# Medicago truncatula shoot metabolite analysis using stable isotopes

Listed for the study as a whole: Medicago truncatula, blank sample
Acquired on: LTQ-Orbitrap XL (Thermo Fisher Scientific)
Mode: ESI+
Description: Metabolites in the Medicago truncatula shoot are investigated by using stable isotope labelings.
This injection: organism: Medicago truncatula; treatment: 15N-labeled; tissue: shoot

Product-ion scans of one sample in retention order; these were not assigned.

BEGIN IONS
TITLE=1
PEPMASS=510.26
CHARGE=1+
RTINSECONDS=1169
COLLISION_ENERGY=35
209.18 999
377.05 74
403.16 58
421.03 262
439.03 399
456.40 64
457.07 223
474.41 124
475.02 340
492.14 53
END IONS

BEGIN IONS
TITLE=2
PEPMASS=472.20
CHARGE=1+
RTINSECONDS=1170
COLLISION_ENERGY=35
248.91 258
327.06 76
345.02 438
362.88 304
380.29 122
380.96 999
398.54 38
454.20 67
END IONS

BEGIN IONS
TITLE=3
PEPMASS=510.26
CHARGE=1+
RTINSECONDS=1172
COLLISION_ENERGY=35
209.15 999
377.15 119
403.16 60
421.03 215
438.35 43
439.04 356
457.08 214
467.45 37
474.88 419
492.24 36
END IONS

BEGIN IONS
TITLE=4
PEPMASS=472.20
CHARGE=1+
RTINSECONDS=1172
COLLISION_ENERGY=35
230.94 33
248.99 215
304.82 33
345.05 439
362.91 229
380.98 999
426.04 47
427.17 49
453.61 47
454.34 89
END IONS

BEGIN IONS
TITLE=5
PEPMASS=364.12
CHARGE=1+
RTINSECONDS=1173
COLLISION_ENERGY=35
123.00 163
135.07 47
147.06 49
189.07 63
207.03 154
293.04 146
310.58 136
311.19 999
328.97 582
346.20 47
END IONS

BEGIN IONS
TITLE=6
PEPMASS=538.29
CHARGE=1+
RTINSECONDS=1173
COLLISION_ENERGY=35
209.13 999
227.16 185
353.20 335
403.24 137
439.22 129
457.18 203
492.07 142
494.29 441
506.29 275
520.18 313
END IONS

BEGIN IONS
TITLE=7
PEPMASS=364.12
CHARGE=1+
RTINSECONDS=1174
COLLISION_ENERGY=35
122.98 155
135.01 48
189.02 59
207.11 147
266.14 50
293.03 139
311.08 999
312.13 92
328.91 551
345.15 45
END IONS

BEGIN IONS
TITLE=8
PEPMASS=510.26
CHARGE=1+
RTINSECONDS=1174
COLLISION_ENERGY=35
209.21 991
377.21 999
378.20 341
421.19 225
439.18 238
457.20 240
474.81 497
477.25 199
478.36 230
492.30 361
END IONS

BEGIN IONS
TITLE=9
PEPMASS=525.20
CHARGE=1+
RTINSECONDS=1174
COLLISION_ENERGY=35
353.31 74
354.27 158
391.24 39
461.14 41
492.17 189
493.19 999
END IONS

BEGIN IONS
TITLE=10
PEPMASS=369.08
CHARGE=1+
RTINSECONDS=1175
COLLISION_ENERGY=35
283.27 60
307.26 33
325.19 999
END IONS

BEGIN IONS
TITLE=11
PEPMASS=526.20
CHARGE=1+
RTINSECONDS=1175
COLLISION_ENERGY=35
353.30 39
354.16 250
355.22 85
391.28 30
392.35 35
461.20 31
462.16 46
493.16 999
494.16 987
END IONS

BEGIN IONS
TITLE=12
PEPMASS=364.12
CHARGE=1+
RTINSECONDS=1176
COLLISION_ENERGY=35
122.97 152
135.05 59
147.09 57
189.12 66
207.06 150
293.05 142
311.03 999
312.11 101
328.93 562
330.00 60
END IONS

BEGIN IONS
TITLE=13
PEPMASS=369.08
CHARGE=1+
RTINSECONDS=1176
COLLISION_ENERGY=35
283.14 49
325.17 999
END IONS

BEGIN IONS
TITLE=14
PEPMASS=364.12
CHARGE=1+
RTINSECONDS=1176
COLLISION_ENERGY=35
122.99 114
124.13 88
207.07 86
208.10 119
294.16 115
311.23 404
312.20 999
329.22 168
330.07 516
347.24 140
END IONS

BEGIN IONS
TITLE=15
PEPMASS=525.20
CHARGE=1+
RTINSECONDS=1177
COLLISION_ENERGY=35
353.31 74
354.18 169
391.23 35
461.07 54
492.32 174
493.16 999
END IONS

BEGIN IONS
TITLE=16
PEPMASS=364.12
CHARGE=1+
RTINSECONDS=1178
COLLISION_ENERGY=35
123.11 138
135.06 45
147.04 52
189.04 63
207.08 150
293.00 121
311.07 999
312.19 93
328.38 129
329.03 393
END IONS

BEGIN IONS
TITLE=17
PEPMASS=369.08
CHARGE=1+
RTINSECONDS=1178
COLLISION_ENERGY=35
283.23 52
307.14 36
325.16 999
351.19 39
END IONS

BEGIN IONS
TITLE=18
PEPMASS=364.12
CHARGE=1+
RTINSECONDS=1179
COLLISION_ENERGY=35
123.01 144
124.09 87
207.08 91
208.11 107
294.15 152
311.25 429
312.18 999
328.86 224
330.02 617
347.25 143
END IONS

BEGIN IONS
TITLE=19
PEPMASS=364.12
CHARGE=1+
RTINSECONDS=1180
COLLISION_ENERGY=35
123.00 131
135.07 49
147.08 51
189.05 53
207.06 131
293.13 149
311.12 999
312.11 91
328.87 560
330.00 53
END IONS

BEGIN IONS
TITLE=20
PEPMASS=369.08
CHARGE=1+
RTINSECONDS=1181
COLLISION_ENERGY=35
283.09 56
323.15 35
325.14 999
337.14 35
350.66 47
351.32 73
359.45 42
END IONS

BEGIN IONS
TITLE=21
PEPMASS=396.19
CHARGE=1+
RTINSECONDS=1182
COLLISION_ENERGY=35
113.13 281
171.20 547
188.96 999
350.34 151
351.01 566
363.22 334
364.21 146
377.33 303
378.20 388
378.81 229
END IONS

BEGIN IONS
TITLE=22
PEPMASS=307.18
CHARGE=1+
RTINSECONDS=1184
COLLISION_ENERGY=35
114.05 147
115.06 87
177.05 191
247.21 147
248.19 64
265.20 52
289.27 47
290.22 999
END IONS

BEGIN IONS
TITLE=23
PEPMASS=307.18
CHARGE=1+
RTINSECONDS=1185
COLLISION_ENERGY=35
114.04 151
115.15 91
177.06 173
247.24 146
248.31 72
265.27 40
289.18 49
290.23 999
END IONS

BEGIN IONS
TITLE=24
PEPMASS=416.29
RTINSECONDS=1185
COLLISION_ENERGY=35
371.18 999
384.29 40
398.38 53
END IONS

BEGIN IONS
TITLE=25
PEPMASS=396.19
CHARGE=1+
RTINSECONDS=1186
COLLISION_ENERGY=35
171.14 491
189.00 999
351.10 641
355.09 935
363.43 630
364.22 717
372.78 592
377.15 398
378.24 779
378.94 547
END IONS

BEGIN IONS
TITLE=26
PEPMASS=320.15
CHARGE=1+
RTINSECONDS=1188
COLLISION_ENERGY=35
301.38 31
302.46 384
303.07 999
END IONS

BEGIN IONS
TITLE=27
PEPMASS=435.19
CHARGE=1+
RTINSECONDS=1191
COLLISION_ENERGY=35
191.12 33
209.17 48
227.13 332
228.14 104
303.27 999
391.28 39
416.51 39
417.20 118
END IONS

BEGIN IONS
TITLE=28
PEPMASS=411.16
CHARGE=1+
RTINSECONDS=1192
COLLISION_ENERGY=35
185.02 34
203.18 65
231.18 79
249.28 999
291.32 175
321.26 44
351.16 127
367.18 212
375.03 46
393.30 224
END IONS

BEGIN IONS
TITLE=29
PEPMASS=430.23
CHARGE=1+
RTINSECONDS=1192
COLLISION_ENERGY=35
250.86 544
259.12 167
276.93 81
280.14 146
280.92 851
294.96 641
385.20 99
411.40 67
412.06 68
412.88 999
END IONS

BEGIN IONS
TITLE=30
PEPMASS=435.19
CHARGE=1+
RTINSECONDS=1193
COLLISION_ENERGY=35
191.13 46
209.22 80
227.14 393
228.25 71
303.21 999
309.03 76
389.08 43
391.19 54
399.05 42
417.14 129
END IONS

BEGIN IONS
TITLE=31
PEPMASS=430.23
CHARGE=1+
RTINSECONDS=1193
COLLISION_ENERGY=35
163.13 58
215.18 57
250.95 574
259.07 191
277.00 51
280.27 210
281.05 771
295.01 587
385.24 101
412.75 999
END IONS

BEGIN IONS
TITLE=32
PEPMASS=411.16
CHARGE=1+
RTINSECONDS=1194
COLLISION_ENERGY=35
203.14 88
231.29 92
249.16 999
285.18 68
291.06 150
351.29 72
353.34 75
367.23 513
393.23 282
395.18 71
END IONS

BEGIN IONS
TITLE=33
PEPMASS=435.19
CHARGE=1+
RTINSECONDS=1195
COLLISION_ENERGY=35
227.06 307
272.95 142
273.86 87
303.25 999
309.00 363
310.12 179
389.13 92
399.01 135
417.10 337
418.02 89
END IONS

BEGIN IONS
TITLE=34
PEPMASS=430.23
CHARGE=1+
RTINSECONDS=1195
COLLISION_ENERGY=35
250.38 126
251.15 473
258.89 162
280.43 254
281.09 622
294.98 606
367.28 94
385.21 672
411.33 72
412.78 999
END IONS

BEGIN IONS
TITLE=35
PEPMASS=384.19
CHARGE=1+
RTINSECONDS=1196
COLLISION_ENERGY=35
248.98 172
266.82 41
317.06 119
335.01 139
339.22 47
365.43 70
366.28 290
366.92 999
END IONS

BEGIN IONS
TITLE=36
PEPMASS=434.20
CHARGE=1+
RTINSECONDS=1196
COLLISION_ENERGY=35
129.02 144
147.07 72
164.05 134
209.25 83
227.27 173
254.96 181
272.82 495
303.18 150
308.93 999
416.93 341
END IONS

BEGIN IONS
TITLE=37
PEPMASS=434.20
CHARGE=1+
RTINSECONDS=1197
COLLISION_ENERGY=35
227.03 248
254.91 207
272.94 548
274.02 210
303.26 781
309.04 999
310.06 503
399.11 278
416.96 822
417.96 370
END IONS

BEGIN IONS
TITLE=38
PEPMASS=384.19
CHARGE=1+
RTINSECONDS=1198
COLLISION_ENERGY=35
249.10 195
316.83 130
334.92 119
339.16 69
365.32 64
366.19 208
366.88 999
374.79 41
END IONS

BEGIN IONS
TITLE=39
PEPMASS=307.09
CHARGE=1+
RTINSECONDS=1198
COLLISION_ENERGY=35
245.16 37
261.12 203
289.11 999
END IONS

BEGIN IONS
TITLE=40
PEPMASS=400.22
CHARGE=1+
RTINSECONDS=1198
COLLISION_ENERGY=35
144.98 84
163.03 218
240.95 76
250.88 627
258.97 452
277.02 119
294.49 194
295.13 999
382.26 155
382.89 208
END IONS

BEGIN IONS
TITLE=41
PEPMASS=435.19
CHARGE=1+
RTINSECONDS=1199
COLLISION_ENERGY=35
129.06 107
151.09 188
164.06 174
249.01 257
254.84 164
272.87 419
308.96 999
381.04 129
399.14 198
416.84 628
END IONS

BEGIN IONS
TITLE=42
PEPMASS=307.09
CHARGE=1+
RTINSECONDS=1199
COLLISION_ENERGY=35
261.18 199
289.07 999
END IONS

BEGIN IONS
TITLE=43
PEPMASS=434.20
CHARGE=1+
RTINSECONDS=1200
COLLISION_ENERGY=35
128.97 118
164.00 175
209.22 124
255.12 152
272.26 100
273.06 340
303.30 117
308.25 110
309.05 999
416.70 504
END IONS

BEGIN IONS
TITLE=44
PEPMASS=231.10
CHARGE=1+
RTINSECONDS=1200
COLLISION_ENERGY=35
82.99 416
84.97 72
103.02 116
127.02 43
130.16 59
131.05 999
213.05 558
222.04 31
END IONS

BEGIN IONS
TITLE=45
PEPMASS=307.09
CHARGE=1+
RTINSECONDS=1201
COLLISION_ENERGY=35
175.14 35
261.13 252
262.22 68
289.11 999
290.04 221
END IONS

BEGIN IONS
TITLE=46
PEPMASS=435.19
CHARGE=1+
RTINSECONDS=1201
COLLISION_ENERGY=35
151.07 662
209.24 999
248.98 819
303.22 400
308.87 512
389.14 479
391.07 370
399.07 799
416.67 892
417.41 803
END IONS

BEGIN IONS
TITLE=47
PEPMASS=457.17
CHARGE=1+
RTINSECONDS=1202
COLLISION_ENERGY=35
371.38 55
413.29 999
439.09 138
END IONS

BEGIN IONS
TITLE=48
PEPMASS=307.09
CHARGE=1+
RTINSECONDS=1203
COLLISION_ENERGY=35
175.11 36
203.16 31
261.08 240
262.17 72
289.12 999
290.13 208
END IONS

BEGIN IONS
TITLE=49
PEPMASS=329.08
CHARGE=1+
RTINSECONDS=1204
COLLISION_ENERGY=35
285.19 999
END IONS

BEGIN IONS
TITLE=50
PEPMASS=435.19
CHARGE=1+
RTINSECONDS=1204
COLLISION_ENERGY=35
151.17 71
167.10 72
173.26 87
191.14 92
209.15 999
227.09 479
389.23 100
391.11 92
416.35 106
417.25 93
END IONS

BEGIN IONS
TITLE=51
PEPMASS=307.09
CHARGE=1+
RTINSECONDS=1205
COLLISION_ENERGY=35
175.13 35
203.19 32
245.09 35
261.07 271
262.16 90
289.07 999
290.08 256
END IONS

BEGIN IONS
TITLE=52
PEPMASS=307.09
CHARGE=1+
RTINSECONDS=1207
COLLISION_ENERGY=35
175.12 36
203.13 33
261.04 282
262.21 78
289.11 999
290.11 229
END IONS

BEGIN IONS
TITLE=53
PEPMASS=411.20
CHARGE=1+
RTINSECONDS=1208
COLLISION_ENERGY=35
185.16 120
201.15 215
203.08 999
231.20 135
249.27 491
327.35 469
347.20 731
348.30 316
355.25 777
393.28 855
END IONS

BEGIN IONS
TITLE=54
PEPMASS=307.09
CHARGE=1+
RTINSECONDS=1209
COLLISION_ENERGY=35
175.17 40
261.12 259
289.06 999
END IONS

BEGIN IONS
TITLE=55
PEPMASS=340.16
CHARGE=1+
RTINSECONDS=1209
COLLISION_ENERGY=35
105.02 42
127.03 39
230.59 35
231.23 221
248.99 188
287.02 196
304.37 119
305.01 999
END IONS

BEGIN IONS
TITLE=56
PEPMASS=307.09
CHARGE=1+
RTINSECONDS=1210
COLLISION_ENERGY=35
175.16 37
203.21 31
261.12 240
289.05 999
END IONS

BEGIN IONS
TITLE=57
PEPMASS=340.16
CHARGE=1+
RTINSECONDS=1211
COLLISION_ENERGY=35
105.06 37
127.09 36
231.01 237
248.54 50
249.21 153
286.55 38
287.19 148
304.94 999
END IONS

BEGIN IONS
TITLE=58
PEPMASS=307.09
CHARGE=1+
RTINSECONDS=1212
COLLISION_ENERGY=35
175.21 40
261.13 264
289.04 999
END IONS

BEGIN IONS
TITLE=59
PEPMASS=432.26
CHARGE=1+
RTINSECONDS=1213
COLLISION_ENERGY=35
137.20 80
189.16 79
207.06 309
225.01 999
386.83 797
END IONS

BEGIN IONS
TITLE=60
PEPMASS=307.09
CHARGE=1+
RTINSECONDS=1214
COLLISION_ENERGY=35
175.13 38
203.19 30
261.11 257
289.08 999
END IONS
